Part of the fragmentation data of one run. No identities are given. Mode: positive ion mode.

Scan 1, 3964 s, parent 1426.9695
<pre>
    274.9691 (100)
    275.9713 (15)
    276.9724 (25)
    425.3901 (8)
    575.5063 (12)
    576.5049 (35)
    577.5095 (29)
    578.5120 (16)
    1233.3547 (10)
    1268.3171 (16)
</pre>

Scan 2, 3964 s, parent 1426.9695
<pre>
    575.6750 (28)
    576.6616 (40)
    577.6057 (39)
    578.6970 (21)
    824.6025 (13)
    849.6685 (11)
    850.6635 (65)
    851.6075 (92)
    852.7108 (100)
    853.6300 (54)
</pre>

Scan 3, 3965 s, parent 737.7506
<pre>
    625.7140 (7)
    674.8280 (12)
    677.8005 (6)
    679.7621 (20)
    681.6790 (100)
    702.2422 (18)
    702.9108 (20)
    707.9506 (5)
    719.8140 (85)
    720.8619 (21)
</pre>

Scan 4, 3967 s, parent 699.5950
<pre>
    269.2985 (5)
    357.3574 (47)
    375.3055 (15)
    429.3566 (100)
    447.3547 (5)
    554.7731 (5)
    568.7734 (5)
    680.9117 (29)
    681.7430 (51)
</pre>

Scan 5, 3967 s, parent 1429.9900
<pre>
    577.4980 (63)
    602.6591 (24)
    766.6538 (25)
    826.8341 (46)
    850.6326 (25)
    852.6733 (64)
    853.6943 (100)
    855.8794 (29)
    878.7369 (27)
    1209.3319 (38)
</pre>

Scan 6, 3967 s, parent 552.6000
<pre>
    268.3000 (2)
    272.2950 (7)
    294.3157 (2)
    295.3191 (3)
    296.3313 (9)
    297.3346 (3)
    300.3259 (14)
    533.5860 (4)
    534.6003 (3)
    552.6068 (100)
</pre>

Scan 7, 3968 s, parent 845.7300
<pre>
    184.0105 (100)
    185.0900 (23)
    185.9928 (7)
    659.8790 (6)
    660.7623 (48)
    826.9983 (6)
    827.8986 (50)
</pre>

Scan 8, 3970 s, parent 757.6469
<pre>
    390.3942 (9)
    640.8113 (8)
    644.7256 (12)
    645.7373 (11)
    697.8195 (8)
    699.7303 (85)
    712.8606 (12)
    721.9186 (11)
    738.9128 (19)
    739.8612 (100)
</pre>

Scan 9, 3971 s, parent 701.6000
<pre>
    357.2816 (35)
    358.3112 (49)
    359.3035 (30)
    375.3257 (11)
    376.3192 (18)
    429.3505 (54)
    430.3421 (100)
    431.3487 (74)
    682.7193 (63)
    683.6976 (66)
</pre>

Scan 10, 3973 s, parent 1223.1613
<pre>
    508.8276 (5)
    525.6535 (26)
    526.7000 (14)
    622.8273 (6)
    696.9744 (19)
    697.9279 (78)
    698.9076 (100)
    699.8832 (32)
    1205.2554 (15)
    1206.2019 (11)
</pre>

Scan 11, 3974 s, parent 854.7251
<pre>
    184.0530 (14)
    699.6709 (100)
    712.9668 (8)
    713.8546 (69)
    742.6982 (17)
    795.8765 (10)
    811.7893 (15)
    835.9302 (10)
    836.9498 (50)
    837.6838 (11)
</pre>

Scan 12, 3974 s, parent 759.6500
<pre>
    184.0356 (23)
    364.3375 (7)
    503.4072 (5)
    700.8137 (9)
    701.7325 (19)
    703.3983 (10)
    723.7548 (9)
    740.9186 (18)
    741.8754 (100)
    742.9111 (9)
</pre>

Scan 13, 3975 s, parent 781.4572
<pre>
    340.0746 (18)
    389.4626 (44)
    407.4356 (100)
    725.7375 (4)
    764.3488 (31)
</pre>

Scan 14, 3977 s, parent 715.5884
<pre>
    192.9533 (12)
    210.9625 (12)
    251.2141 (4)
    373.2123 (61)
    445.2205 (41)
    463.2957 (100)
    658.6270 (5)
    659.6910 (6)
    696.7621 (5)
    697.7789 (18)
</pre>

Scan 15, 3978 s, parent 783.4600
<pre>
    340.0596 (25)
    341.1149 (11)
    342.2188 (16)
    407.4738 (100)
    629.7576 (5)
    723.6925 (6)
    726.8179 (12)
    765.0962 (26)
    766.0881 (57)
    766.7289 (46)
</pre>

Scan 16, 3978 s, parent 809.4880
<pre>
    419.4014 (16)
    475.3572 (14)
    515.5751 (14)
    524.6771 (26)
    749.5616 (14)
    750.7141 (41)
    752.8115 (13)
    753.7841 (100)
    791.1003 (59)
    791.9696 (88)
</pre>

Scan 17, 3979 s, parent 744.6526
<pre>
    109.1010 (5)
    123.1167 (5)
    184.0731 (100)
    221.0875 (6)
    524.5748 (13)
    603.5339 (19)
    744.6458 (4)
</pre>

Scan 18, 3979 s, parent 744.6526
<pre>
    184.0319 (12)
    524.6238 (19)
    603.6119 (100)
    686.7670 (5)
    699.7067 (15)
    700.7729 (6)
    708.8767 (5)
    712.8250 (5)
    726.0573 (15)
    726.8287 (48)
</pre>

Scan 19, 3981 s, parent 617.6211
<pre>
    309.3028 (11)
    323.3227 (10)
    337.3523 (10)
    351.3691 (11)
    365.3668 (12)
    379.3929 (10)
    407.4355 (14)
    421.4629 (11)
    561.6525 (10)
    599.7249 (100)
</pre>

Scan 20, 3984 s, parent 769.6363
<pre>
    624.8519 (12)
    628.6810 (17)
    652.8623 (12)
    711.8011 (20)
    712.7682 (11)
    713.6503 (20)
    733.9973 (6)
    750.8479 (28)
    751.8379 (100)
    752.8663 (7)
</pre>

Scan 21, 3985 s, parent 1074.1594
<pre>
    268.2999 (10)
    294.3153 (10)
    296.3310 (19)
    506.5656 (5)
    524.5764 (93)
    532.5809 (7)
    550.5917 (100)
</pre>

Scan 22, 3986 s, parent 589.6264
<pre>
    151.1142 (8)
    193.1851 (6)
    268.3232 (34)
    277.2755 (4)
    505.6985 (5)
    531.6183 (5)
    553.7024 (11)
    570.7664 (10)
    571.7157 (100)
    572.7010 (13)
</pre>

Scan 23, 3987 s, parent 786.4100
<pre>
    184.0159 (100)
    364.3540 (22)
    392.3431 (20)
    395.4186 (9)
    423.4564 (8)
    550.7435 (9)
    727.9089 (7)
    750.9880 (7)
    767.8768 (52)
    768.8214 (49)
</pre>

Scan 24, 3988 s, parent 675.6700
<pre>
    601.7481 (5)
    615.7862 (4)
    617.5173 (9)
    618.7066 (11)
    619.6515 (51)
    629.7668 (16)
    639.8210 (9)
    656.8527 (12)
    657.7911 (100)
    658.7627 (13)
</pre>

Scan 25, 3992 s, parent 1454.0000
<pre>
    603.7255 (28)
    849.6575 (45)
    850.6267 (88)
    851.6790 (100)
    852.6735 (75)
    865.6838 (35)
    876.6769 (33)
    877.5919 (71)
    878.7186 (73)
    879.6516 (53)
</pre>

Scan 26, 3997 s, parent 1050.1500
<pre>
    524.5764 (49)
    525.5800 (100)
    526.5833 (49)
</pre>

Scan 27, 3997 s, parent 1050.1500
<pre>
    524.6890 (54)
    525.6488 (100)
    526.6147 (47)
</pre>

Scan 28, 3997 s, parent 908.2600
<pre>
    149.0448 (80)
    221.0840 (74)
    225.0427 (62)
    239.0946 (53)
    299.0611 (65)
    355.0696 (100)
    356.0704 (49)
    357.0673 (60)
    359.0281 (94)
    361.0255 (48)
</pre>

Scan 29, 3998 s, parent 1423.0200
<pre>
    547.6647 (24)
    575.7073 (44)
    576.7225 (26)
    602.6306 (17)
    821.6194 (20)
    847.6761 (44)
    848.6022 (68)
    849.6136 (100)
    850.6783 (55)
    876.5963 (17)
</pre>

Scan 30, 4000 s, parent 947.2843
<pre>
    836.8235 (28)
    873.9758 (28)
    883.9846 (92)
    887.0510 (25)
    887.9697 (38)
    902.1072 (41)
    912.1377 (35)
    913.0801 (30)
    928.9739 (96)
    929.9880 (100)
</pre>

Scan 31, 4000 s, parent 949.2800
<pre>
    551.7097 (61)
    577.6666 (44)
    615.5850 (45)
    868.1418 (28)
    890.8794 (40)
    891.9940 (57)
    893.5917 (35)
    914.0282 (29)
    931.1348 (100)
    932.1212 (98)
</pre>

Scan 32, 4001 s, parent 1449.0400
<pre>
    576.6432 (43)
    846.6917 (40)
    847.5956 (38)
    849.7371 (60)
    850.7080 (39)
    871.6488 (53)
    872.6777 (39)
    873.6860 (71)
    874.6118 (100)
    875.7107 (85)
</pre>

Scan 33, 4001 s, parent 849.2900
<pre>
    149.0446 (73)
    167.0550 (29)
    221.0838 (100)
    222.0844 (45)
    223.0804 (31)
    225.0424 (94)
    226.0423 (38)
    239.0945 (63)
    240.0950 (32)
    299.0615 (34)
</pre>

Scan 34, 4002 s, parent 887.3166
<pre>
    774.8459 (15)
    799.5570 (17)
    813.7550 (9)
    826.9779 (16)
    829.0094 (10)
    830.0890 (9)
    831.8400 (22)
    852.0988 (18)
    868.9326 (100)
    869.9052 (50)
</pre>

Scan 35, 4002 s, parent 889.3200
<pre>
    577.5260 (19)
    615.7852 (20)
    774.6290 (46)
    801.9004 (24)
    825.9810 (16)
    844.0090 (19)
    845.1396 (19)
    871.0745 (73)
    872.0278 (100)
    872.9661 (20)
</pre>

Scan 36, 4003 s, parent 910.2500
<pre>
    343.0265 (25)
    355.0958 (34)
    356.1117 (22)
    357.1131 (51)
    429.1126 (42)
    430.1579 (45)
    431.1533 (100)
    432.1731 (40)
    433.1507 (41)
    893.2101 (32)
</pre>

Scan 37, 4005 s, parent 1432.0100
<pre>
    390.3764 (49)
    821.7249 (56)
    855.8777 (68)
    1162.2316 (65)
    1184.9185 (65)
    1356.1724 (48)
    1395.6333 (91)
    1404.7952 (80)
    1414.0752 (48)
    1415.0463 (100)
</pre>

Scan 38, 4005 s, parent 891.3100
<pre>
    563.5316 (22)
    564.5742 (13)
    589.6575 (26)
    590.5889 (17)
    591.5801 (15)
    617.7261 (14)
    828.0270 (14)
    832.7678 (100)
    872.9395 (26)
    874.0016 (36)
</pre>

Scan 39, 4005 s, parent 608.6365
<pre>
    253.2977 (10)
    552.6212 (11)
    562.7887 (23)
    565.7805 (6)
    573.8118 (7)
    578.8705 (8)
    589.7867 (14)
    590.7906 (100)
    591.7355 (38)
</pre>

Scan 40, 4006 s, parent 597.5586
<pre>
    145.1013 (9)
    173.1144 (32)
    201.1600 (100)
    219.1524 (10)
    243.2063 (11)
    541.5145 (61)
    542.5209 (9)
    578.7783 (21)
    579.7381 (33)
    580.7006 (13)
</pre>

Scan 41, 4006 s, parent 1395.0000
<pre>
    547.4419 (27)
    792.7917 (40)
    822.7279 (37)
    847.6069 (29)
    1222.1532 (28)
    1349.6261 (29)
    1351.5042 (56)
    1376.5277 (47)
    1377.4673 (100)
    1386.2965 (35)
</pre>

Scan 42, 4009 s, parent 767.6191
<pre>
    539.4424 (15)
    636.8680 (10)
    650.9233 (12)
    693.7848 (15)
    709.8208 (17)
    710.7986 (12)
    711.6720 (77)
    748.9374 (37)
    749.8226 (100)
    750.8478 (14)
</pre>

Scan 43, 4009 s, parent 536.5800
<pre>
    200.1738 (9)
    268.2774 (10)
    281.0718 (19)
    296.3459 (8)
    298.3456 (4)
    492.6957 (6)
    500.7990 (6)
    503.1270 (32)
    517.6964 (12)
    519.3733 (100)
</pre>

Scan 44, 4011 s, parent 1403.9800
<pre>
    745.8734 (98)
    749.6702 (51)
    801.5314 (62)
    811.7585 (60)
    828.8254 (95)
    852.7047 (60)
    1075.2527 (57)
    1342.3535 (76)
    1344.6036 (84)
    1386.3049 (100)
</pre>

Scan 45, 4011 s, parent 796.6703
<pre>
    475.4908 (8)
    655.6726 (15)
    679.9821 (8)
    684.8273 (6)
    709.6992 (14)
    740.7281 (24)
    751.7596 (47)
    763.6810 (29)
    778.9117 (100)
    779.8018 (24)
</pre>

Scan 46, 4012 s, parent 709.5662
<pre>
    541.3798 (12)
    542.3834 (14)
    597.4427 (38)
    598.4459 (67)
    653.5043 (44)
    654.5089 (100)
</pre>

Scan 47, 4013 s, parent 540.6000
<pre>
    521.7894 (100)
    522.7742 (13)
</pre>

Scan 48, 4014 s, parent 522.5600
<pre>
    272.3427 (95)
    504.6559 (100)
</pre>

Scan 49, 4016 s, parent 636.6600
<pre>
    281.2629 (6)
    296.3684 (6)
    314.3549 (6)
    337.3903 (5)
    352.4282 (10)
    370.4174 (7)
    580.6231 (9)
    601.7087 (9)
    618.7564 (100)
    619.6901 (20)
</pre>

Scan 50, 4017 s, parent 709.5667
<pre>
    597.4428 (27)
    653.5048 (100)
    709.5673 (11)
</pre>

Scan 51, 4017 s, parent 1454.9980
<pre>
    274.9691 (100)
    275.9734 (22)
    276.9725 (26)
    576.5084 (20)
    577.5094 (13)
    578.5048 (13)
    604.5388 (21)
    605.5410 (19)
    606.5427 (13)
    1310.1523 (9)
</pre>

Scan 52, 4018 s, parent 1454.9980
<pre>
    576.6614 (40)
    604.7799 (41)
    850.7246 (48)
    851.6471 (84)
    852.7052 (70)
    853.6570 (29)
    878.6965 (55)
    879.6700 (100)
    880.7572 (85)
    881.7428 (28)
</pre>

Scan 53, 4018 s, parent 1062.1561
<pre>
    268.2995 (11)
    282.3152 (10)
    296.3307 (20)
    506.5656 (5)
    520.5812 (6)
    524.5757 (99)
    538.5911 (100)
</pre>

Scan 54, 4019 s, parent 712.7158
<pre>
    580.7478 (28)
    581.7396 (34)
    611.7927 (16)
    653.8589 (41)
    654.8325 (83)
    655.6843 (95)
    656.6469 (100)
    693.7919 (46)
    694.8141 (88)
    695.8160 (19)
</pre>

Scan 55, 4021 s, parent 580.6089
<pre>
    268.3295 (9)
    284.3572 (16)
    296.3645 (21)
    314.3802 (44)
    519.6620 (26)
    520.7792 (5)
    534.8245 (6)
    561.6984 (19)
    562.7363 (100)
    563.7474 (34)
</pre>

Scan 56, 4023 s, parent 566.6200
<pre>
    298.3704 (7)
    300.3752 (100)
    301.0724 (6)
    536.7344 (6)
    547.6907 (5)
    548.7344 (14)
</pre>

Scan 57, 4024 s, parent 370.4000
<pre>
    323.3488 (9)
    328.9847 (7)
    352.4313 (100)
    353.2337 (8)
</pre>

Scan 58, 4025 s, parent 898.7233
<pre>
    184.0130 (100)
    616.5941 (12)
    713.7734 (22)
    785.8580 (7)
    786.7733 (11)
    839.9231 (8)
    840.9037 (16)
    880.0260 (33)
    881.0767 (77)
    881.9652 (8)
</pre>

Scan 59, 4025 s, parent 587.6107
<pre>
    167.1253 (8)
    177.1736 (4)
    191.1523 (10)
    529.5802 (8)
    530.6332 (6)
    531.5724 (12)
    551.7009 (6)
    568.9225 (9)
    569.7169 (100)
    570.7778 (6)
</pre>

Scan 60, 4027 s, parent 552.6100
<pre>
    533.7576 (68)
    534.7610 (100)
    535.7686 (10)
</pre>

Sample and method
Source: Homo sapiens
Acquired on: LTQ Orbitrap Velos
Preparation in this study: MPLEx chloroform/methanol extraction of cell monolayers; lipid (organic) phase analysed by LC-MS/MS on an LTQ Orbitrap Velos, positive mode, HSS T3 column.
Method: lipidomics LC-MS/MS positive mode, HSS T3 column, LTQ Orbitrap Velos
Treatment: mock infection
Time: 0 h
Material: primary human airway epithelial cells
Data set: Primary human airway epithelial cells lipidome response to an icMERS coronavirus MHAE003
